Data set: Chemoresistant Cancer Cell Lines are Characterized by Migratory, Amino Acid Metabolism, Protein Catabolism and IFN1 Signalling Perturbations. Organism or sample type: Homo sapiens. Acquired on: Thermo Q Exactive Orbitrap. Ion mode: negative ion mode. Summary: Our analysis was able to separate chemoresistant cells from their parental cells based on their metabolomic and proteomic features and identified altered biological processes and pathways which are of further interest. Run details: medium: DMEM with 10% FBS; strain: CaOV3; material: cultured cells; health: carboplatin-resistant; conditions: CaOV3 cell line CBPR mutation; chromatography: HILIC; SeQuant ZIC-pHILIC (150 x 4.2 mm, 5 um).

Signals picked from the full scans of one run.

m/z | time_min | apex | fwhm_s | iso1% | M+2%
404.663 | 6.15 | 6.2e5 | 65 | - | -
129.045 | 6.17 | 7.0e5 | 9 | - | -
131.059 | 6.17 | 6.5e5 | 10 | - | -
210.882 | 6.20 | 7.4e5 | 41 | - | -
201.113 | 6.23 | 9.7e5 | 24 | - | -
117.019 | 6.27 | 6.1e5 | 48 | - | -
201.180 | 6.29 | 9.8e5 | 8 | - | -
563.560 | 6.30 | 1.1e6 | 105 | - | -
159.066 | 6.35 | 1.5e6 | 5 | - | -
89.024 | 6.38 | 3.3e6 | 58 | - | -
134.854 | 6.38 | 8.4e5 | 69 | - | -
132.857 | 6.38 | 6.0e5 | 21 | - | -
201.118 | 6.39 | 1.7e6 | 5 | - | -
201.185 | 6.39 | 1.1e6 | 3 | - | -
134.876 | 6.39 | 7.9e5 | 55 | - | -
134.848 | 6.39 | 6.7e5 | 12 | - | -
132.850 | 6.39 | 6.6e5 | 18 | - | -
312.775 | 6.44 | 1.3e6 | 79 | - | -
201.180 | 6.44 | 1.3e6 | 7 | - | -
245.156 | 6.44 | 7.0e5 | 32 | - | -
130.915 | 6.47 | 7.4e5 | 22 | - | -
561.562 | 6.48 | 8.8e5 | 113 | - | -
201.113 | 6.50 | 1.7e6 | 6 | - | -
201.190 | 6.50 | 8.5e5 | 7 | - | -
223.131 | 6.50 | 5.6e5 | 19 | - | -
399.709 | 6.51 | 2.7e6 | 73 | - | -
201.130 | 6.51 | 2.2e6 | 50 | - | -
397.712 | 6.53 | 3.5e6 | 73 | - | -
401.707 | 6.53 | 1.3e6 | 70 | - | -
128.917 | 6.53 | 9.1e5 | 70 | - | -
290.082 | 6.53 | 8.1e5 | 20 | - | -
395.715 | 6.54 | 1.6e6 | 76 | - | -
389.978 | 6.54 | 5.7e5 | 25 | - | -
306.782 | 6.56 | 4.4e6 | 83 | - | -
201.165 | 6.57 | 1.8e6 | 27 | - | -
201.174 | 6.57 | 1.8e6 | 5 | - | -
237.125 | 6.57 | 1.7e6 | 66 | - | -
486.645 | 6.57 | 1.5e6 | 57 | - | -
208.884 | 6.57 | 7.3e5 | 76 | - | -
203.155 | 6.59 | 4.1e6 | 45 | 8 | -
488.642 | 6.60 | 1.4e6 | 61 | - | -
407.656 | 6.62 | 2.1e6 | 107 | - | -
577.575 | 6.62 | 6.1e5 | 51 | - | -
496.589 | 6.63 | 1.7e6 | 59 | - | -
201.185 | 6.66 | 1.2e6 | 8 | - | -
201.108 | 6.66 | 7.1e5 | 7 | - | -
494.591 | 6.68 | 4.1e6 | 59 | - | -
278.769 | 6.69 | 6.5e5 | 29 | - | -
201.112 | 6.69 | 6.1e5 | 6 | - | -
565.558 | 6.71 | 9.4e5 | 41 | - | -
169.834 | 6.72 | 1.4e6 | 28 | - | -
575.577 | 6.72 | 6.3e5 | 47 | - | -
293.175 | 6.75 | 1.4e6 | 74 | - | -
131.059 | 6.77 | 5.9e5 | 12 | - | -
579.572 | 6.77 | 5.6e5 | 59 | - | -
483.627 | 6.79 | 9.2e5 | 46 | - | -
317.884 | 6.82 | 6.3e5 | 8 | - | -
171.831 | 6.83 | 8.7e5 | 33 | - | -
406.816 | 6.83 | 6.3e5 | 13 | - | -
228.829 | 6.85 | 9.3e5 | 24 | - | -
668.460 | 6.85 | 6.8e5 | 29 | - | -
167.836 | 6.86 | 1.2e6 | 32 | - | -
672.456 | 6.86 | 1.0e6 | 33 | - | -
221.862 | 6.86 | 5.7e5 | 27 | - | -
105.936 | 6.88 | 2.8e6 | 309 | - | -
583.524 | 6.88 | 2.0e6 | 53 | - | -
199.170 | 6.88 | 1.3e6 | 73 | - | -
490.640 | 6.88 | 7.7e5 | 45 | - | -
585.203 | 6.89 | 2.1e6 | 28 | 31 | -
585.522 | 6.89 | 1.2e6 | 39 | - | -
581.526 | 6.91 | 2.5e6 | 53 | - | -
579.528 | 6.91 | 1.8e6 | 50 | - | -
228.204 | 6.91 | 6.8e5 | 25 | - | -
587.200 | 6.92 | 2.4e6 | 27 | 31 | 42
232.825 | 6.92 | 5.8e5 | 22 | - | -
670.458 | 6.94 | 1.1e6 | 39 | - | -
321.757 | 6.94 | 6.2e5 | 21 | - | -
488.598 | 6.95 | 1.7e6 | 59 | - | -
171.102 | 6.95 | 8.9e5 | 13 | - | -
484.647 | 6.95 | 5.8e5 | 43 | - | -
385.233 | 6.95 | 5.6e5 | 19 | - | -
333.091 | 6.97 | 1.0e6 | 13 | 15 | -
319.760 | 6.97 | 9.9e5 | 23 | - | -
481.629 | 6.97 | 8.0e5 | 44 | - | -
154.087 | 6.97 | 7.4e5 | 14 | - | -
674.454 | 6.97 | 6.3e5 | 30 | - | -
485.625 | 6.97 | 6.1e5 | 51 | - | -
713.472 | 6.98 | 2.2e6 | 16 | 40 | 43
107.934 | 6.98 | 1.4e6 | 37 | - | -
230.827 | 6.98 | 1.3e6 | 26 | - | -
317.762 | 6.98 | 7.7e5 | 22 | - | -
408.692 | 6.98 | 6.0e5 | 18 | - | -
281.059 | 7.00 | 2.0e6 | 7 | 26 | -
448.306 | 7.00 | 1.9e6 | 11 | 35 | -
200.142 | 7.00 | 8.7e5 | 6 | - | -
527.344 | 7.00 | 7.3e5 | 15 | - | -
261.137 | 7.01 | 4.3e6 | 6 | 17 | 35
242.186 | 7.01 | 2.1e6 | 6 | - | -
142.051 | 7.01 | 1.8e6 | 5 | - | -
514.284 | 7.01 | 1.2e6 | 5 | 29 | -
